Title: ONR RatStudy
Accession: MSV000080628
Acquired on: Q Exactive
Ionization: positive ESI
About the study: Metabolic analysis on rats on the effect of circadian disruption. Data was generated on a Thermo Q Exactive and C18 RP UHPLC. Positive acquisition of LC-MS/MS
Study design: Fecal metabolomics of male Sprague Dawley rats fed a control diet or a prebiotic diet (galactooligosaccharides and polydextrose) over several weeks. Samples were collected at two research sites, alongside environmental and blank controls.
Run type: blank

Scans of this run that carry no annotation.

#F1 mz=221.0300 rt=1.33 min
Tall (>30%): 198.019 / 157.974 / 139.963 / 111.968. Medium (10-30%): 156.970 / 198.978 / 178.123 / 153.980 / 119.049 / 174.985.

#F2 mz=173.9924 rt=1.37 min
Tall (>30%): 150.975 / 150.014 / 122.019. Medium (10-30%): 149.941 / 132.004 / 151.938 / 113.964 / 148.977 / 131.930. Short (<10%): 90.903.

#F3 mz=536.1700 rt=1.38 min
Tall (>30%): 299.061. Medium (10-30%): 167.055 / 300.062 / 91.057 / 344.978 / 281.051 / 149.045 / 89.060. Short (<10%): 239.094 / 283.030.

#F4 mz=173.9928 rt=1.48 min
Tall (>30%): 150.975 / 150.014 / 122.019. Medium (10-30%): 149.941 / 132.004 / 151.938 / 113.964 / 131.930 / 148.977. Short (<10%): 173.991.

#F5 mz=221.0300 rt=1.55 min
Tall (>30%): 198.018 / 139.963 / 111.968 / 157.974. Medium (10-30%): 156.969 / 178.123 / 119.049 / 198.978 / 153.980 / 175.962.

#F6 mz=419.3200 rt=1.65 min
Tall (>30%): 149.023 / 85.101. Medium (10-30%): 248.900. Short (<10%): 266.910 / 150.028 / 192.910 / 190.938 / 323.992.

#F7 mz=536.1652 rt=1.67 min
Tall (>30%): 299.061 / 167.055. Medium (10-30%): 300.062 / 344.976 / 91.057 / 149.045 / 239.095 / 281.051 / 415.036. Short (<10%): 416.035.

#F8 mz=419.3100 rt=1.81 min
Tall (>30%): 149.024 / 85.101. Medium (10-30%): 248.901. Short (<10%): 333.396 / 404.318 / 373.115 / 172.201 / 94.987 / 93.027 / 83.029.

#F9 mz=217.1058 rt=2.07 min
Tall (>30%): 217.105 / 193.003 / 195.001 / 155.070 / 173.081. Medium (10-30%): 151.938 / 111.044 / 152.965 / 150.976 / 133.927.

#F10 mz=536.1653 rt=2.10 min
Tall (>30%): 299.061 / 167.055. Medium (10-30%): 300.062 / 89.060 / 344.978 / 91.057 / 415.036 / 281.050 / 149.045. Short (<10%): 133.086.

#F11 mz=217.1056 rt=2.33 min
Tall (>30%): 217.105 / 193.003 / 195.001. Medium (10-30%): 155.070 / 173.081 / 151.938 / 80.948 / 111.044 / 150.976 / 148.977.

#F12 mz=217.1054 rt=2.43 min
Tall (>30%): 217.105 / 193.003. Medium (10-30%): 195.001 / 80.948 / 155.070 / 173.081 / 151.938 / 111.044. Short (<10%): 150.976 / 90.977.

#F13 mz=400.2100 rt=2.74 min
Tall (>30%): 121.966 / 144.982. Medium (10-30%): 162.969 / 103.956 / 89.060 / 259.148 / 205.029. Short (<10%): 219.044 / 133.086 / 233.060.

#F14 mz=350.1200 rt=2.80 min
Tall (>30%): 268.062 / 309.088. Medium (10-30%): 269.065. Short (<10%): 227.035 / 121.966 / 229.014 / 268.952 / 310.092 / 228.019 / 123.964.

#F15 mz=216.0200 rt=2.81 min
Tall (>30%): 193.003. Medium (10-30%): 216.020 / 164.991 / 148.977. Short (<10%): 162.993 / 80.948 / 194.007 / 160.977 / 150.975 / 90.977.

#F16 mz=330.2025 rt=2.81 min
Tall (>30%): 207.124 / 165.114 / 124.087. Medium (10-30%): 280.934 / 166.098 / 208.128 / 148.087 / 228.910 / 306.968 / 278.936.

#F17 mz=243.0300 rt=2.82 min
Tall (>30%): 193.004 / 243.030 / 148.977. Medium (10-30%): 107.967 / 199.004. Short (<10%): 162.993 / 221.035 / 194.007 / 174.993 / 90.977.

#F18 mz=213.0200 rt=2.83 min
Tall (>30%): 162.993 / 213.020 / 148.977. Medium (10-30%): 191.024 / 145.043. Short (<10%): 149.940 / 195.131 / 129.048 / 189.008 / 163.988.

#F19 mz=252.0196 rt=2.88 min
Tall (>30%): 205.988 / 229.004. Medium (10-30%): 184.006 / 184.889 / 206.988 / 187.976 / 160.990 / 104.107 / 185.014 / 230.005.

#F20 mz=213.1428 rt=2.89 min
Tall (>30%): 149.941 / 213.142 / 131.930 / 162.993. Medium (10-30%): 148.978 / 145.043 / 172.956 / 129.048. Short (<10%): 195.131 / 90.903.

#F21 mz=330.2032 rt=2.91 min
Tall (>30%): 207.124 / 165.114 / 124.087. Medium (10-30%): 266.873 / 166.098 / 284.884 / 208.128 / 98.984 / 148.087 / 230.141.

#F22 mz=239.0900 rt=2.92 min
Tall (>30%): 239.089 / 172.978 / 126.972 / 191.879 / 89.060 / 90.977 / 125.964. Medium (10-30%): 105.034 / 163.076 / 214.896.

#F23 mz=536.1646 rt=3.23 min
Tall (>30%): 299.061. Medium (10-30%): 167.056 / 300.062 / 239.095 / 149.045 / 344.977 / 415.037 / 320.831 / 281.051. Short (<10%): 91.058.

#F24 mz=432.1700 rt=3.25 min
Tall (>30%): 432.169 / 268.062 / 391.142 / 293.057 / 350.115. Medium (10-30%): 309.088 / 334.083 / 392.145 / 252.031. Short (<10%): 227.036.

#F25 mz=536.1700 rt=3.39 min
Tall (>30%): 299.061 / 167.056. Medium (10-30%): 300.063 / 91.057 / 344.977 / 149.045 / 281.050 / 415.037. Short (<10%): 232.928 / 239.095.

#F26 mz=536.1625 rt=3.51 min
Tall (>30%): 299.061 / 167.056. Medium (10-30%): 300.062 / 344.977 / 91.057 / 281.050. Short (<10%): 149.045 / 415.036 / 239.095 / 359.029.

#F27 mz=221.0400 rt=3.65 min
Tall (>30%): 198.018. Medium (10-30%): 178.123 / 119.049 / 139.963 / 174.985 / 157.974 / 111.968. Short (<10%): 163.039 / 153.981 / 198.978.

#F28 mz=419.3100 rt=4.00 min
Tall (>30%): 149.023 / 85.101 / 248.900. Medium (10-30%): 266.910 / 232.928. Short (<10%): 192.910 / 214.918 / 201.948 / 182.871 / 250.938.

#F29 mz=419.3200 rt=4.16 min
Tall (>30%): 149.023 / 85.101. Medium (10-30%): 248.901 / 266.912. Short (<10%): 192.911 / 232.928 / 324.070 / 127.021 / 250.938 / 98.040.

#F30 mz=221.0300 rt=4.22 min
Tall (>30%): 198.018. Medium (10-30%): 119.049 / 178.123 / 139.963 / 157.974 / 111.968 / 163.039. Short (<10%): 174.985 / 154.029 / 199.022.
